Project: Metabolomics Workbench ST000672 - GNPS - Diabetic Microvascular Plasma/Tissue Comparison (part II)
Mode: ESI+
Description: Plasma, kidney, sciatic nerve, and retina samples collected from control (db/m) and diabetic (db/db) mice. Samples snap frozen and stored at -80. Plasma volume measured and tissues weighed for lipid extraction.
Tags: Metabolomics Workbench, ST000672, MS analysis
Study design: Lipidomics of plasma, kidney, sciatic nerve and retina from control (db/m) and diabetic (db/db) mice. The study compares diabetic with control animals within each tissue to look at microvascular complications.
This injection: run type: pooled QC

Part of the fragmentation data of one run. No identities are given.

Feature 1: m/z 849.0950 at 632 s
strong (>30%): 549.486 551.504 575.504 577.521
medium (5-30%): 523.473 547.468
weak (<5%): 263.233 313.271 579.540 603.505 603.527 761.598

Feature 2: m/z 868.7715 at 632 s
strong (>30%): 523.508 868.761
medium (5-30%): 595.512 851.757
weak (<5%): 311.258 529.211 538.525 552.512 595.493 609.497 609.522 623.490 625.508 651.541 683.592 781.531 810.585 851.720

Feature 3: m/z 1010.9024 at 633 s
strong (>30%): 1010.908
medium (5-30%): 102.128 876.800
weak (<5%): 88.112 100.111 577.495 604.556 615.531 637.549 665.573 665.599 876.771 909.787 950.649 1007.681

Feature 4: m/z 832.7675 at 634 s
strong (>30%): 535.509 537.524 559.505 561.525 832.770
medium (5-30%): 184.075 563.540 573.489 575.499 815.747
weak (<5%): 509.492 533.490 533.508 587.533 627.532 745.569 773.512 815.714

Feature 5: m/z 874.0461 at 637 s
strong (>30%): 574.501 575.506 576.495 576.526 600.506 601.522 602.533 786.606 856.743
medium (5-30%): 88.113 184.069 263.236 573.498 575.537 576.547 599.482 599.537 601.565

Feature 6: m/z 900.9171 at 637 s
strong (>30%): 579.534 601.519 603.532
medium (5-30%): 599.505 627.535 883.776
weak (<5%): 203.181 269.224 287.238 313.276 341.306 575.502 865.766 897.922

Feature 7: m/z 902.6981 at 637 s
strong (>30%): 601.518 603.532 605.547
medium (5-30%): 265.253 575.503 577.519 629.550 885.788
weak (<5%): 263.238 339.290 341.305 604.566 604.953 605.143 631.566 867.780 899.936

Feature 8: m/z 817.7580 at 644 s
strong (>30%): 184.073 537.525 561.520
medium (5-30%): 185.074 186.078 535.531 563.542 575.498 589.552
weak (<5%): 535.510 575.518 600.528 759.587 799.690

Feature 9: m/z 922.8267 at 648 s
strong (>30%): 88.113 577.515 577.552 623.496
medium (5-30%): 313.276 575.501 576.500 579.529 601.531 623.537 625.513 649.511 651.534 778.606 837.658 837.690 905.746 905.790

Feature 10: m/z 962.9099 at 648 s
strong (>30%): 962.905
medium (5-30%): 102.128 615.573 617.587 945.828
weak (<5%): 100.113 579.533 589.558 611.530 613.557 613.585 635.532 637.550 639.576 677.545 703.565 927.800 959.811

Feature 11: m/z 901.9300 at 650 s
strong (>30%): 601.519 602.520 604.536
medium (5-30%): 603.534 628.545 884.783
weak (<5%): 339.294 578.515 599.493 600.498 600.530 602.609 816.758 866.785 883.752 898.872 898.935

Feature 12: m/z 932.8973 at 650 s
strong (>30%): 603.527 604.537 605.541 631.562 632.569 633.573 634.583 635.587
medium (5-30%): 576.504 577.508 601.518 602.523 606.551 607.556 630.552 658.587 659.586 915.828

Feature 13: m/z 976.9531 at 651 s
strong (>30%): 88.113 102.129
medium (5-30%): 89.117 605.532 606.554 631.563 827.652 891.746 891.787 894.799 899.734 910.762 910.786 910.815 916.774 958.933 959.846 973.749

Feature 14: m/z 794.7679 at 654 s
strong (>30%): 184.071 537.524 538.524
medium (5-30%): 132.138 185.075 523.468 551.500 552.511 653.540
weak (<5%): 186.074 235.102 510.491 521.448 549.505 565.558 577.511 653.509 736.567

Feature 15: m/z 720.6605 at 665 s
strong (>30%): 184.073 369.351 579.532 720.661
medium (5-30%): 605.546 661.577 662.616
weak (<5%): 135.128 175.143 313.135 369.653 551.504 605.526 662.579

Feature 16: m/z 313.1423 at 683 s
strong (>30%): 91.055 149.023 313.143
medium (5-30%): 105.028 205.086 269.037 296.192
weak (<5%): 65.040 88.116 102.128 104.995 187.035 239.065 252.959

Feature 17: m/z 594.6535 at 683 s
strong (>30%): 356.389 594.655
weak (<5%): 338.383

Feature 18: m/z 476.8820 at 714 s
strong (>30%): 88.112 398.950
medium (5-30%): 416.970 441.314

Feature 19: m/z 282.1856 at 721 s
strong (>30%): 88.113 101.952 162.007 180.978 282.183
medium (5-30%): 98.976 132.141 141.105 181.095 181.136 196.139 199.141 221.962 222.059 223.147 240.135 240.177 264.166

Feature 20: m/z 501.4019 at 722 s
strong (>30%): 501.407
medium (5-30%): 88.113 102.128 375.969 413.265 419.243
weak (<5%): 111.088 237.105 311.160 382.264 418.291 441.084 441.175 441.197 441.224 441.323 466.287 483.219

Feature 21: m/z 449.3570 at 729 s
strong (>30%): 59.063
weak (<5%): 88.113 102.129 366.234

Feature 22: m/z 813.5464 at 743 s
strong (>30%): 184.073
medium (5-30%): 628.539 795.672
weak (<5%): 796.627

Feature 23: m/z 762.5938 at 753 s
strong (>30%): 762.596
medium (5-30%): 184.073
weak (<5%): 185.077 577.517 621.485 719.463 760.154

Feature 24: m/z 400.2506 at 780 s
strong (>30%): 88.113 400.251
medium (5-30%): 271.155 339.968 383.281
weak (<5%): 102.128 121.067

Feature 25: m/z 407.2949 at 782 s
strong (>30%): 88.114 242.983 286.977 287.036 324.194 325.155 347.006 347.109 347.161 388.998
medium (5-30%): 59.065 84.083 264.126 320.201 324.161 324.222 365.190 389.266

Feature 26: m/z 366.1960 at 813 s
strong (>30%): 88.113 279.094 366.199
medium (5-30%): 201.045

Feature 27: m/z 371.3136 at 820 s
strong (>30%): 59.063 88.113 102.129 129.055 266.997 284.163 284.197 355.066
medium (5-30%): 101.059 111.045 147.067 241.180 259.189 268.264 270.147 294.206 354.346 354.368

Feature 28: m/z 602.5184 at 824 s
strong (>30%): 88.113 602.510
medium (5-30%): 212.118
weak (<5%): 385.323 414.264 416.253 417.264 525.217 525.886 537.251

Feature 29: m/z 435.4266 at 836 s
strong (>30%): 88.113 352.201 435.432
medium (5-30%): 84.085 89.119 102.130 223.139 239.148 314.998 350.230 375.080 375.107 393.211 393.238 399.332 400.264 417.333 418.257

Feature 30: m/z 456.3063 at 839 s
strong (>30%): 88.114 102.129 371.168 415.273 426.314
medium (5-30%): 239.008 344.944 378.918 396.289
weak (<5%): 414.278

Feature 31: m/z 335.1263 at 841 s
strong (>30%): 335.124
medium (5-30%): 149.023 205.919
weak (<5%): 88.112 128.957 133.982 205.094 214.956 247.018 252.131 256.952 256.972 274.956 274.966 290.901 290.960 293.203 316.903

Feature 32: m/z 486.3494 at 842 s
strong (>30%): 88.113 486.352
medium (5-30%): 269.105 278.025 381.952 399.245 403.232 426.306 451.405 469.424
weak (<5%): 59.064 132.137 338.964 341.160 398.073 401.016 426.002 469.231

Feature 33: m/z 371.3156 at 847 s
strong (>30%): 59.064 88.114 129.054 266.993 371.314
medium (5-30%): 89.116 101.060 102.129 111.044 147.066 208.927 241.181 249.181 250.971 259.188 284.197 311.132 354.236

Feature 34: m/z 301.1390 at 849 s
strong (>30%): 180.978 301.139
medium (5-30%): 214.158 222.908 240.916 241.036
weak (<5%): 88.113 102.129 132.935 240.939 240.996 241.012 266.145 283.173 284.174 284.188 284.230 284.264

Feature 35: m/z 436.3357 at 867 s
strong (>30%): 149.024 391.284 436.341
medium (5-30%): 88.114 102.129 353.205 419.320
weak (<5%): 57.074 84.083 167.030 256.903 261.140 263.054 271.978 279.158 335.211 348.032 376.069

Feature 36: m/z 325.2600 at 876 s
strong (>30%): 88.113 325.260
medium (5-30%): 84.082 139.013 181.059 196.142 208.172 223.105 224.110 238.156 242.187 264.988 307.226
weak (<5%): 104.996 221.006 238.183 266.183 308.158

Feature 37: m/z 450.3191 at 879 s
strong (>30%): 59.063 365.104
medium (5-30%): 60.066 60.084 88.113 102.128 389.972 391.284 433.203
weak (<5%): 185.038 279.156 391.277

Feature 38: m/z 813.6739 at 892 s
strong (>30%): 813.680
medium (5-30%): 184.072
weak (<5%): 197.080 627.531 628.533 795.669 796.633

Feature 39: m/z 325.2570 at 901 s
strong (>30%): 88.113
medium (5-30%): 84.082 102.131 196.105 223.108 224.142 224.179 238.156 242.185 264.953 264.988
weak (<5%): 107.965 196.149 224.108 266.186 283.173 307.218 308.258

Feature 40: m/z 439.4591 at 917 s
strong (>30%): 88.113 439.462
medium (5-30%): 102.129 338.203 352.186 352.356 379.241
weak (<5%): 59.063 89.117 352.205 352.229 357.136 379.195 398.302 422.358

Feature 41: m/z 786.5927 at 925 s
strong (>30%): 786.600
medium (5-30%): 184.073
weak (<5%): 645.486 743.461

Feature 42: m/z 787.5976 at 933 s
strong (>30%): 787.607
medium (5-30%): 184.074
weak (<5%): 185.077 397.291 646.501 728.476

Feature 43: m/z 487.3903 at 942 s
strong (>30%): 88.113 427.326
medium (5-30%): 97.079 102.129 149.017 329.241 339.035 427.058
weak (<5%): 89.119

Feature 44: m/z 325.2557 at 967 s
strong (>30%): 88.113
medium (5-30%): 127.084 155.112 181.058 183.114 208.176 223.109 224.103 238.155 238.172 242.186 264.993 265.042 265.961 266.183 283.176 307.155 307.202

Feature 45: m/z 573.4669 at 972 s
strong (>30%): 573.462
medium (5-30%): 59.063 415.274 453.186 513.243
weak (<5%): 88.113 513.153

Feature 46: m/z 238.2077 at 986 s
strong (>30%): 88.113
medium (5-30%): 84.082 98.977 112.051 154.099 196.111 196.145 221.155 238.211
weak (<5%): 137.038 137.069 154.061 155.083 159.029 160.034 179.080 179.148 220.145

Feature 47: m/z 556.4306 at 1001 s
strong (>30%): 371.227
medium (5-30%): 89.061 133.087 177.112 327.200 413.261 414.270 539.414
weak (<5%): 88.113 102.129 283.175 436.121 539.433

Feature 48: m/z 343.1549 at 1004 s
strong (>30%): 88.113 163.075 238.974 256.165 264.955 282.966
medium (5-30%): 102.128 105.035 127.086 181.017 196.929 222.908 222.968 260.983 261.119 283.014 283.045 326.169

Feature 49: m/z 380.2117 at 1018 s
strong (>30%): 102.128 259.941 279.093
medium (5-30%): 88.113 98.979 195.125 201.051 215.954 236.993 256.965 279.188 285.947 297.153 301.870 319.877 320.002 338.968 363.305

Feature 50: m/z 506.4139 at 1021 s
strong (>30%): 88.113 116.144 506.418
medium (5-30%): 102.129
weak (<5%): 446.285

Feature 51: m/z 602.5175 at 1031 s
strong (>30%): 602.511
medium (5-30%): 88.113 212.118
weak (<5%): 357.074 416.250 417.259 441.387 525.215 542.293

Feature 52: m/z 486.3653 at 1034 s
strong (>30%): 88.113
medium (5-30%): 102.126 217.968 401.172
weak (<5%): 132.140

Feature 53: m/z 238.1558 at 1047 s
strong (>30%): 88.113 238.154
medium (5-30%): 84.082 112.052 154.095 196.104 196.144 221.151
weak (<5%): 98.976 117.956 127.086 137.074 155.081 155.117 159.030 160.037 179.082 179.157

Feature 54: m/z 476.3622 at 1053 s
strong (>30%): 88.113 393.222 441.328 459.282 476.366
medium (5-30%): 86.099 102.125 133.088 308.114 310.141 364.169 369.128 416.135

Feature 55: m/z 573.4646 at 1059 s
strong (>30%): 573.464
medium (5-30%): 59.063 453.183
weak (<5%): 88.114 413.263 415.257 415.272 513.156 513.217 529.285 556.424

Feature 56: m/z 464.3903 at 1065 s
strong (>30%): 74.098
medium (5-30%): 88.112 341.027 343.020 431.084 447.117
weak (<5%): 102.128 343.040 429.088

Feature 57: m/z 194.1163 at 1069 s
strong (>30%): 135.044 194.118
medium (5-30%): 107.051
weak (<5%): 58.069 77.040 77.053 79.056 135.093 148.114 152.119

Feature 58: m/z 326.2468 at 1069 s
strong (>30%): 88.113 326.243
medium (5-30%): 84.081 102.092 127.089 137.070 181.059 239.158 267.137 284.166 309.016 309.151 309.224
weak (<5%): 117.092 181.017 209.167 225.159 309.245

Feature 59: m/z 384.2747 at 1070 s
strong (>30%): 88.114 255.125 384.272
medium (5-30%): 102.127 165.087 214.151 227.130 260.901 288.933 288.941 297.230 349.024 367.274
weak (<5%): 133.094 296.197 340.018 366.317 367.362

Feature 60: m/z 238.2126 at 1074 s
strong (>30%): 88.113
medium (5-30%): 196.110 196.143 221.159 238.212
weak (<5%): 84.083 89.119 112.052 136.921 137.036 137.069 154.062 154.100 165.095
